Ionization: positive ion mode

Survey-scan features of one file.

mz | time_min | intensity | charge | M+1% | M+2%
142.988 | 9.95 | 2.7e1 | - | - | -
223.986 | 9.95 | 1.1e1 | - | - | -
102.009 | 9.95 | 6.6e0 | - | - | -
209.192 | 9.98 | 2.5e1 | - | - | -
181.925 | 9.98 | 2.1e1 | - | - | -
153.959 | 9.98 | 1.9e1 | - | - | -
103.961 | 9.98 | 1.4e1 | - | - | -
211.429 | 9.98 | 1.3e1 | - | - | -
155.967 | 9.98 | 8.1e0 | - | - | -
131.974 | 9.98 | 5.6e0 | - | - | -
178.991 | 10.00 | 1.9e1 | - | - | -
116.972 | 10.00 | 1.7e1 | - | - | -
111.520 | 10.02 | 2.4e1 | - | - | -
245.876 | 10.02 | 1.7e1 | - | - | -
201.006 | 10.02 | 8.6e0 | - | - | -
100.110 | 10.02 | 8.1e0 | - | - | -
147.931 | 10.03 | 2.0e1 | - | - | -
144.968 | 10.03 | 1.2e1 | - | - | -
149.931 | 10.07 | 2.3e1 | - | - | -
108.515 | 10.07 | 2.0e1 | - | - | -
189.924 | 10.07 | 1.7e1 | - | - | -
153.128 | 10.07 | 1.7e1 | - | - | -
112.517 | 10.07 | 1.6e1 | - | - | -
110.017 | 10.07 | 1.1e1 | - | - | -
118.960 | 10.07 | 1.0e1 | - | - | -
306.885 | 10.08 | 1.1e1 | - | - | -
179.063 | 10.08 | 9.2e0 | - | - | -
121.956 | 10.08 | 8.1e0 | - | - | -
314.906 | 10.08 | 7.1e0 | - | - | -
408.785 | 10.08 | 5.1e0 | - | - | -
119.959 | 10.10 | 2.4e1 | - | - | -
109.966 | 10.10 | 1.7e1 | - | - | -
281.048 | 10.12 | 1.1e1 | - | - | -
295.888 | 10.14 | 1.0e1 | - | - | -
155.971 | 10.14 | 1.0e1 | - | - | -
298.085 | 10.14 | 8.1e0 | - | - | -
101.071 | 10.15 | 1.9e1 | - | - | -
102.954 | 10.15 | 1.2e1 | - | - | -
102.010 | 10.15 | 7.1e0 | - | - | -
171.148 | 10.15 | 7.1e0 | - | - | -
204.970 | 10.15 | 6.1e0 | - | - | -
153.125 | 10.19 | 2.1e1 | - | - | -
223.060 | 10.19 | 1.1e1 | - | - | -
295.892 | 10.19 | 1.1e1 | - | - | -
100.363 | 10.20 | 1.0e1 | - | - | -
106.515 | 10.20 | 4.1e0 | - | - | -
100.960 | 10.22 | 2.9e1 | - | - | -
297.088 | 10.22 | 1.8e1 | - | - | -
113.011 | 10.22 | 1.1e1 | - | - | -
102.006 | 10.22 | 9.2e0 | - | - | -
260.889 | 10.22 | 8.3e0 | - | - | -
100.888 | 10.22 | 6.1e0 | - | - | -
297.243 | 10.24 | 2.7e1 | - | - | -
209.190 | 10.24 | 2.0e1 | - | - | -
155.001 | 10.24 | 1.8e1 | - | - | -
110.978 | 10.24 | 1.4e1 | - | - | -
149.020 | 10.24 | 1.2e1 | - | - | -
360.309 | 10.24 | 8.1e0 | - | - | -
109.510 | 10.24 | 8.1e0 | - | - | -
346.295 | 10.25 | 2.7e1 | - | - | -
149.939 | 10.25 | 2.4e1 | - | - | -
297.083 | 10.25 | 2.4e1 | - | - | -
184.924 | 10.25 | 2.4e1 | - | - | -
128.949 | 10.25 | 2.0e1 | - | - | -
121.099 | 10.25 | 1.1e1 | - | - | -
111.518 | 10.27 | 1.8e1 | - | - | -
111.119 | 10.27 | 1.4e1 | - | - | -
102.505 | 10.29 | 2.0e1 | - | - | -
179.071 | 10.29 | 1.0e1 | - | - | -
119.013 | 10.29 | 6.1e0 | - | - | -
155.967 | 10.29 | 5.1e0 | - | - | -
337.230 | 10.31 | 1.2e1 | - | - | -
149.025 | 10.31 | 1.0e1 | - | - | -
332.277 | 10.32 | 1.1e1 | - | - | -
100.334 | 10.32 | 4.8e0 | - | - | -
156.988 | 10.34 | 2.2e1 | - | - | -
313.901 | 10.34 | 1.6e1 | - | - | -
376.301 | 10.34 | 1.6e1 | - | - | -
126.963 | 10.34 | 1.2e1 | - | - | -
285.915 | 10.34 | 8.1e0 | - | - | -
142.987 | 10.36 | 2.5e1 | - | - | -
185.984 | 10.36 | 1.8e1 | - | - | -
109.514 | 10.36 | 9.1e0 | - | - | -
121.103 | 10.36 | 8.1e0 | - | - | -
102.508 | 10.37 | 1.9e1 | - | - | -
151.093 | 10.37 | 1.5e1 | - | - | -
252.854 | 10.37 | 1.3e1 | - | - | -
100.044 | 10.37 | 6.1e0 | - | - | -
285.844 | 10.39 | 8.1e0 | - | - | -
185.925 | 10.41 | 2.6e1 | - | - | -
135.971 | 10.41 | 2.0e1 | - | - | -
250.861 | 10.41 | 1.4e1 | - | - | -
223.989 | 10.41 | 9.1e0 | - | - | -
128.031 | 10.44 | 1.1e1 | - | - | -
149.028 | 10.44 | 8.1e0 | - | - | -
127.965 | 10.44 | 7.0e0 | - | - | -
149.931 | 10.46 | 1.4e1 | - | - | -
185.982 | 10.48 | 1.7e1 | - | - | -
157.997 | 10.48 | 1.6e1 | - | - | -
174.959 | 10.48 | 1.4e1 | - | - | -
304.852 | 10.48 | 1.1e1 | - | - | -
281.048 | 10.49 | 1.5e1 | - | - | -
184.923 | 10.51 | 2.7e1 | - | - | -
244.884 | 10.51 | 1.1e1 | - | - | -
110.955 | 10.51 | 7.1e0 | - | - | -
111.519 | 10.54 | 2.4e1 | - | - | -
185.986 | 10.54 | 2.0e1 | - | - | -
113.013 | 10.54 | 1.9e1 | - | - | -
101.071 | 10.54 | 1.8e1 | - | - | -
179.069 | 10.54 | 7.1e0 | - | - | -
156.963 | 10.54 | 6.1e0 | - | - | -
100.232 | 10.54 | 5.1e0 | - | - | -
153.961 | 10.56 | 2.0e1 | - | - | -
291.888 | 10.56 | 1.8e1 | - | - | -
195.991 | 10.56 | 4.1e0 | - | - | -
368.301 | 10.58 | 1.9e1 | - | - | -
300.851 | 10.58 | 1.2e1 | - | - | -
103.962 | 10.58 | 1.2e1 | - | - | -
188.982 | 10.58 | 8.1e0 | - | - | -
102.095 | 10.58 | 7.8e0 | - | - | -
314.903 | 10.58 | 6.1e0 | - | - | -
182.960 | 10.59 | 2.9e1 | - | - | -
142.992 | 10.59 | 2.4e1 | - | - | -
159.967 | 10.59 | 1.5e1 | - | - | -
189.929 | 10.59 | 1.4e1 | - | - | -
111.968 | 10.59 | 1.2e1 | - | - | -
223.985 | 10.59 | 1.2e1 | - | - | -
102.007 | 10.59 | 9.1e0 | - | - | -
246.875 | 10.59 | 7.1e0 | - | - | -
147.940 | 10.61 | 2.5e1 | - | - | -
108.961 | 10.61 | 2.5e1 | - | - | -
297.079 | 10.61 | 1.8e1 | - | - | -
119.956 | 10.61 | 1.7e1 | - | - | -
114.962 | 10.63 | 2.8e1 | - | - | -
158.000 | 10.63 | 1.5e1 | - | - | -
101.075 | 10.65 | 1.9e1 | - | - | -
126.966 | 10.66 | 1.1e1 | - | - | -
154.967 | 10.68 | 3.0e1 | - | - | -
149.023 | 10.68 | 8.1e0 | - | - | -
112.961 | 10.70 | 2.9e1 | - | - | -
391.282 | 10.70 | 1.8e1 | - | - | -
183.920 | 10.70 | 1.5e1 | - | - | -
124.961 | 10.70 | 1.2e1 | - | - | -
113.014 | 10.70 | 7.7e0 | - | - | -
291.879 | 10.71 | 1.4e1 | - | - | -
119.960 | 10.71 | 1.4e1 | - | - | -
392.279 | 10.71 | 1.1e1 | - | - | -
178.989 | 10.73 | 1.5e1 | - | - | -
179.066 | 10.73 | 9.1e0 | - | - | -
102.128 | 10.73 | 5.1e0 | - | - | -
128.948 | 10.75 | 1.7e1 | - | - | -
297.082 | 10.76 | 2.8e1 | - | - | -
101.070 | 10.76 | 2.7e1 | - | - | -
293.876 | 10.76 | 1.4e1 | - | - | -
245.880 | 10.78 | 2.6e1 | - | - | -
149.938 | 10.78 | 2.1e1 | - | - | -
102.128 | 10.78 | 5.1e0 | - | - | -
158.005 | 10.80 | 1.0e1 | - | - | -
202.124 | 10.82 | 1.9e1 | - | - | -
116.971 | 10.82 | 1.3e1 | - | - | -
291.886 | 10.82 | 1.3e1 | - | - | -
244.886 | 10.82 | 1.2e1 | - | - | -
110.977 | 10.82 | 1.2e1 | - | - | -
306.892 | 10.82 | 1.1e1 | - | - | -
128.033 | 10.82 | 8.1e0 | - | - | -
101.150 | 10.82 | 5.1e0 | - | - | -
185.988 | 10.83 | 1.6e1 | - | - | -
178.993 | 10.83 | 1.5e1 | - | - | -
108.906 | 10.83 | 9.1e0 | - | - | -
183.961 | 10.83 | 6.1e0 | - | - | -
100.958 | 10.85 | 2.8e1 | - | - | -
128.954 | 10.85 | 1.9e1 | - | - | -
261.893 | 10.85 | 7.1e0 | - | - | -
182.964 | 10.87 | 2.9e1 | - | - | -
106.910 | 10.87 | 8.5e0 | - | - | -
100.574 | 10.87 | 5.7e0 | - | - | -
252.855 | 10.88 | 1.4e1 | - | - | -
100.190 | 10.88 | 8.7e0 | - | - | -
149.024 | 10.88 | 8.1e0 | - | - | -
118.961 | 10.88 | 8.1e0 | - | - | -
161.970 | 10.88 | 8.1e0 | - | - | -
101.677 | 10.90 | 5.1e0 | - | - | -
100.471 | 10.92 | 1.7e1 | - | - | -
119.961 | 10.92 | 1.7e1 | - | - | -
108.516 | 10.92 | 1.6e1 | - | - | -
135.969 | 10.93 | 2.6e1 | - | - | -
185.983 | 10.95 | 1.2e1 | - | - | -
239.881 | 10.95 | 9.6e0 | - | - | -
158.002 | 10.95 | 9.3e0 | - | - | -
242.883 | 10.95 | 9.1e0 | - | - | -
170.097 | 10.95 | 4.1e0 | - | - | -
108.964 | 10.97 | 1.5e1 | - | - | -
124.958 | 10.97 | 1.5e1 | - | - | -
236.949 | 10.99 | 6.1e0 | - | - | -
149.933 | 11.00 | 2.4e1 | - | - | -
112.957 | 11.00 | 1.9e1 | - | - | -
267.893 | 11.00 | 1.5e1 | - | - | -
112.515 | 11.00 | 1.4e1 | - | - | -
171.147 | 11.00 | 1.0e1 | - | - | -
113.018 | 11.00 | 9.1e0 | - | - | -
